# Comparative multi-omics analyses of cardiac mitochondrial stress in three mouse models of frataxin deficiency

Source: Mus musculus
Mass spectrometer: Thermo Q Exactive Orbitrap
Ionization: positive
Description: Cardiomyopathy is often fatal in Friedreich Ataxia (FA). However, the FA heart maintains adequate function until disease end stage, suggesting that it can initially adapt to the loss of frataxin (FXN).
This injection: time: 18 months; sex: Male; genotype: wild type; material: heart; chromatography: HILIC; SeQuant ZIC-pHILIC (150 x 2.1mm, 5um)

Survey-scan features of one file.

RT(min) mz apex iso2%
4.20 140.082 9.0e4 -
4.20 266.211 4.5e4 -
4.20 86.024 3.0e4 -
4.20 123.941 2.7e4 -
4.22 140.071 3.3e4 -
4.22 151.050 2.6e4 -
4.29 188.092 1.0e5 -
4.33 206.102 6.1e4 -
4.33 114.062 3.8e4 -
4.33 120.966 2.7e4 -
4.38 358.207 5.5e4 -
4.38 188.143 3.2e4 -
4.42 254.118 7.5e4 -
4.44 174.149 9.3e4 -
4.44 208.170 6.4e4 -
4.47 303.200 3.8e4 -
4.49 164.143 1.3e5 -
4.49 161.092 5.5e4 -
4.51 144.982 3.0e5 -
4.51 208.118 6.0e4 -
4.53 302.196 2.4e5 -
4.53 146.980 1.5e5 -
4.53 208.133 2.7e4 -
4.55 252.109 1.3e5 -
4.58 232.118 4.0e4 -
4.60 183.074 4.0e4 -
4.62 114.062 3.5e4 -
4.62 219.145 2.5e4 -
4.67 209.052 3.7e4 -
4.67 214.943 3.4e4 -
4.69 142.086 1.2e5 -
4.69 200.139 5.8e4 -
4.69 81.046 3.9e4 -
4.73 212.059 7.9e4 -
4.78 153.090 3.9e4 -
4.78 252.196 2.8e4 -
4.80 206.118 8.2e4 -
4.80 328.212 3.8e4 -
4.80 117.113 3.6e4 -
4.80 118.123 3.0e4 -
4.91 346.222 2.6e4 -
4.93 266.139 1.7e5 -
4.93 280.175 1.2e5 -
4.93 199.144 1.0e5 -
4.93 290.196 5.1e4 -
4.93 155.070 3.3e4 -
4.95 252.144 2.7e5 -
4.95 235.118 2.4e5 -
4.95 186.128 8.9e4 -
4.95 184.003 4.0e4 -
4.95 293.170 3.1e4 -
4.95 207.081 2.7e4 -
4.95 114.063 2.7e4 -
4.97 174.128 3.2e5 -
4.97 217.107 2.8e5 -
4.97 173.081 1.4e5 -
4.97 174.185 8.8e4 -
4.97 319.136 4.2e4 -
4.99 238.180 1.1e5 -
4.99 314.181 8.5e4 -
4.99 298.155 6.4e4 -
4.99 315.060 6.3e4 -
4.99 208.108 6.1e4 -
4.99 342.212 3.3e4 -
4.99 155.045 2.6e4 -
5.04 225.127 2.5e5 -
5.04 225.030 1.3e5 -
5.04 415.193 1.1e5 -
5.04 437.175 8.0e4 -
5.04 293.090 7.5e4 -
5.04 253.158 7.1e4 -
5.04 245.113 4.8e4 -
5.04 268.038 3.9e4 -
5.06 241.105 2.9e5 -
5.06 252.064 2.7e5 -
5.06 150.128 1.3e5 -
5.06 122.547 9.9e4 -
5.06 246.056 7.7e4 -
5.06 266.153 7.7e4 -
5.06 209.100 6.5e4 -
5.06 194.154 6.5e4 -
5.06 187.108 5.4e4 -
5.06 337.042 4.6e4 -
5.06 347.095 3.8e4 -
5.06 331.117 3.4e4 -
5.06 364.077 3.3e4 -
5.06 145.134 3.3e4 -
5.06 328.100 3.0e4 -
5.06 169.134 2.7e4 -
5.08 271.109 1.7e5 -
5.08 262.982 4.9e4 -
5.08 164.067 4.3e4 -
5.08 179.994 3.2e4 -
5.08 262.084 2.6e4 -
5.10 206.028 4.8e4 -
5.10 220.137 4.6e4 -
5.10 269.080 4.0e4 -
5.12 224.088 3.8e4 -
5.12 216.138 3.5e4 -
5.12 133.105 3.4e4 -
